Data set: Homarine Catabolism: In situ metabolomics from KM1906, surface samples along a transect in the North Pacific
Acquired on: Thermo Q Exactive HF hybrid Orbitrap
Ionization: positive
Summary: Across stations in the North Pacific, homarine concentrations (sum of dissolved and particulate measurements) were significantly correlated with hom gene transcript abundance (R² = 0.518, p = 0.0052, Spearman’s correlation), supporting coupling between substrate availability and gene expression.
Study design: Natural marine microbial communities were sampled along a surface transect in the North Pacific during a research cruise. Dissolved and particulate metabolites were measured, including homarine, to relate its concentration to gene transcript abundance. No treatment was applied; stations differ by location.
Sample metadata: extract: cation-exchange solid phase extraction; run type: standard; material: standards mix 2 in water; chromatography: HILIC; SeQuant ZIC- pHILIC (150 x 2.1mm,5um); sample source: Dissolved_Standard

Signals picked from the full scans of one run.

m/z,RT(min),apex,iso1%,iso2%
360.180,4.32,2.2e4,-,-
243.207,4.32,2.0e4,-,-
182.118,4.34,5.6e4,-,-
147.080,4.34,2.7e4,-,-
100.040,4.34,2.5e4,-,-
172.097,4.35,1.5e5,-,-
107.967,4.35,3.1e4,-,-
179.064,4.35,2.3e4,-,-
98.060,4.35,2.3e4,-,-
198.128,4.35,2.0e4,-,-
421.045,4.35,2.0e4,-,-
154.086,4.37,1.2e5,-,-
400.887,4.37,4.8e4,-,-
144.927,4.37,4.5e4,-,-
324.217,4.37,2.9e4,-,-
168.946,4.37,2.4e4,-,-
191.164,4.37,2.2e4,-,-
62.982,4.38,1.0e5,-,-
84.058,4.38,3.4e4,-,-
106.053,4.38,3.3e4,-,-
304.175,4.38,2.0e4,-,-
151.096,4.46,2.3e4,-,-
332.186,4.47,3.6e4,-,-
135.102,4.47,2.9e4,-,-
69.045,4.47,2.3e4,-,-
109.102,4.49,2.7e4,-,-
148.112,4.49,2.2e4,-,-
183.161,4.51,2.4e4,-,-
314.147,4.51,2.3e4,-,-
98.072,4.52,7.7e4,-,-
219.048,4.52,2.4e4,-,-
109.076,4.52,2.3e4,-,-
172.133,4.52,2.2e4,-,-
355.934,4.52,2.2e4,-,-
269.247,4.54,4.2e4,-,-
357.098,4.54,2.3e4,-,-
68.050,4.55,2.3e4,-,-
101.060,4.57,2.7e4,-,-
202.180,4.57,2.5e4,-,-
111.067,4.57,2.2e4,-,-
116.127,4.57,2.1e4,-,-
194.967,4.58,4.6e4,-,-
266.968,4.58,4.0e4,-,-
519.088,4.58,3.2e4,-,-
160.062,4.58,2.8e4,-,-
150.027,4.58,2.3e4,-,-
438.379,4.58,2.2e4,-,-
480.195,4.60,5.9e4,-,-
84.058,4.60,2.6e4,-,-
166.050,4.60,2.5e4,-,-
159.149,4.61,3.8e4,-,-
156.049,4.61,3.0e4,-,-
785.181,4.61,2.8e4,-,-
418.946,4.61,2.7e4,-,-
155.118,4.61,2.7e4,-,-
198.185,4.61,2.1e4,-,-
343.043,4.61,2.0e4,-,-
400.089,4.63,2.8e4,-,-
372.078,4.64,6.1e4,-,-
481.187,4.64,3.7e4,-,-
176.035,4.64,3.4e4,-,-
236.113,4.64,3.0e4,-,-
208.169,4.64,2.1e4,-,-
285.200,4.66,5.0e4,-,-
646.207,4.66,4.5e4,-,-
311.130,4.66,4.4e4,-,-
265.104,4.66,4.1e4,-,-
84.058,4.66,3.7e4,-,-
229.073,4.66,2.7e4,-,-
75.094,4.66,2.5e4,-,-
199.054,4.66,2.3e4,-,-
469.114,4.66,2.0e4,-,-
199.111,4.67,6.6e4,-,-
84.081,4.67,2.1e4,-,-
201.127,4.69,8.5e4,-,-
312.229,4.69,3.0e4,-,-
368.042,4.69,2.7e4,-,-
164.136,4.69,2.5e4,-,-
112.095,4.69,2.4e4,-,-
161.092,4.69,2.1e4,-,-
290.086,4.70,1.0e5,-,-
137.059,4.70,8.0e4,-,-
506.236,4.70,2.4e4,-,-
104.107,4.70,2.0e4,-,-
645.205,4.72,1.4e5,-,-
333.112,4.72,1.0e5,-,-
119.035,4.72,8.2e4,-,-
271.112,4.72,3.5e4,-,-
461.182,4.72,3.4e4,-,-
170.949,4.72,3.1e4,-,-
260.023,4.72,2.9e4,-,-
227.201,4.72,2.2e4,-,-
343.154,4.72,2.2e4,-,-
292.014,4.73,1.0e5,-,-
423.166,4.73,6.4e4,-,-
302.935,4.73,3.9e4,-,-
498.049,4.73,2.7e4,-,-
381.195,4.73,2.4e4,-,-
436.161,4.73,2.3e4,-,-
329.280,4.75,3.9e4,-,-
